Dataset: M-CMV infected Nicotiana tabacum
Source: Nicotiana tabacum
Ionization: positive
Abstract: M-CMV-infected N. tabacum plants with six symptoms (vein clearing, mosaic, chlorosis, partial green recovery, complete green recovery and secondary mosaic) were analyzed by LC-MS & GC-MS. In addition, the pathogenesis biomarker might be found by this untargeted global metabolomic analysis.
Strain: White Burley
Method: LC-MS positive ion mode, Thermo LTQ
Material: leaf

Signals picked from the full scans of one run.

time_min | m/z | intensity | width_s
6.03 | 920.9 | 2.0e4 | 5
6.03 | 731.3 | 1.4e4 | 5
6.04 | 658.4 | 2.9e4 | 3
6.04 | 938.3 | 2.1e4 | 5
6.04 | 736.2 | 1.7e4 | 4
6.04 | 944.5 | 1.4e4 | 4
6.04 | 399.5 | 1.4e4 | 8
6.05 | 667.8 | 3.6e4 | 3
6.05 | 777.9 | 3.1e4 | 5
6.05 | 823.7 | 2.9e4 | 5
6.05 | 602.5 | 2.7e4 | 3
6.05 | 898.9 | 1.6e4 | 4
6.05 | 984.1 | 1.6e4 | 3
6.05 | 696.7 | 1.5e4 | 6
6.05 | 200.1 | 1.5e4 | 5
6.05 | 368.6 | 1.5e4 | 5
6.05 | 685.4 | 1.4e4 | 5
6.05 | 782.0 | 1.4e4 | 3
6.05 | 626.5 | 1.4e4 | 4
6.05 | 987.8 | 1.3e4 | 4
6.05 | 642.5 | 1.3e4 | 6
6.05 | 656.5 | 1.3e4 | 6
6.06 | 911.9 | 5.0e4 | 3
6.06 | 671.5 | 4.2e4 | 4
6.06 | 682.4 | 3.4e4 | 1
6.06 | 902.2 | 3.1e4 | 5
6.06 | 853.5 | 3.0e4 | 4
6.06 | 937.8 | 2.9e4 | 8
6.06 | 303.5 | 2.4e4 | 6
6.06 | 935.9 | 2.2e4 | 4
6.06 | 955.9 | 2.2e4 | 11
6.06 | 216.3 | 2.0e4 | 4
6.06 | 895.8 | 2.0e4 | 4
6.06 | 822.0 | 1.9e4 | 5
6.06 | 952.6 | 1.9e4 | 4
6.06 | 873.8 | 1.9e4 | 10
6.06 | 779.7 | 1.9e4 | 3
6.06 | 685.8 | 1.8e4 | 3
6.06 | 648.7 | 1.7e4 | 3
6.06 | 223.4 | 1.6e4 | 5
6.06 | 768.5 | 1.6e4 | 4
6.06 | 657.7 | 1.4e4 | 5
6.06 | 871.7 | 1.3e4 | 4
6.07 | 699.7 | 4.5e4 | 3
6.07 | 851.9 | 3.7e4 | 6
6.07 | 852.6 | 3.3e4 | 5
6.07 | 849.9 | 3.0e4 | 3
6.07 | 862.6 | 3.0e4 | 7
6.07 | 662.7 | 3.0e4 | 3
6.07 | 878.0 | 2.0e4 | 17
6.07 | 976.8 | 1.9e4 | 3
6.07 | 462.3 | 1.9e4 | 4
6.07 | 644.8 | 1.7e4 | 4
6.07 | 645.6 | 1.6e4 | 3
6.07 | 370.6 | 1.6e4 | 6
6.07 | 950.6 | 1.5e4 | 7
6.07 | 208.1 | 1.5e4 | 9
6.07 | 289.2 | 1.4e4 | 3
6.07 | 827.6 | 1.4e4 | 3
6.07 | 868.8 | 1.4e4 | 5
6.07 | 993.0 | 1.3e4 | 5
6.07 | 874.7 | 4.4e4 | 12
6.07 | 822.7 | 3.8e4 | 8
6.07 | 928.8 | 2.7e4 | 8
6.07 | 925.6 | 2.7e4 | 4
6.07 | 847.7 | 2.5e4 | 5
6.07 | 883.8 | 2.2e4 | 4
6.07 | 711.9 | 2.2e4 | 3
6.07 | 679.9 | 2.2e4 | 4
6.07 | 919.9 | 2.0e4 | 6
6.07 | 787.9 | 2.0e4 | 3
6.07 | 645.9 | 1.8e4 | 5
6.07 | 712.7 | 1.8e4 | 7
6.07 | 767.8 | 1.8e4 | 6
6.07 | 899.7 | 1.8e4 | 6
6.07 | 643.4 | 1.4e4 | 2
6.07 | 948.6 | 1.4e4 | 4
6.07 | 858.7 | 1.3e4 | 6
6.07 | 748.8 | 1.3e4 | 9
6.08 | 886.8 | 4.5e4 | 4
6.08 | 930.8 | 4.2e4 | 5
6.08 | 640.5 | 3.6e4 | 3
6.08 | 938.9 | 2.5e4 | 4
6.08 | 923.8 | 2.1e4 | 3
6.08 | 647.7 | 2.0e4 | 3
6.08 | 778.7 | 1.9e4 | 4
6.08 | 895.3 | 1.8e4 | 3
6.08 | 607.9 | 1.8e4 | 4
6.08 | 898.1 | 1.8e4 | 3
6.08 | 635.7 | 1.8e4 | 4
6.08 | 207.2 | 1.6e4 | 5
6.08 | 870.8 | 1.6e4 | 4
6.08 | 718.2 | 1.4e4 | 3
6.08 | 744.5 | 1.4e4 | 4
6.09 | 907.1 | 5.8e4 | 8
6.09 | 905.5 | 5.8e4 | 6
6.09 | 593.6 | 5.3e4 | 2
6.09 | 853.9 | 4.2e4 | 5
6.09 | 369.5 | 3.8e4 | 5
6.09 | 704.6 | 3.5e4 | 4
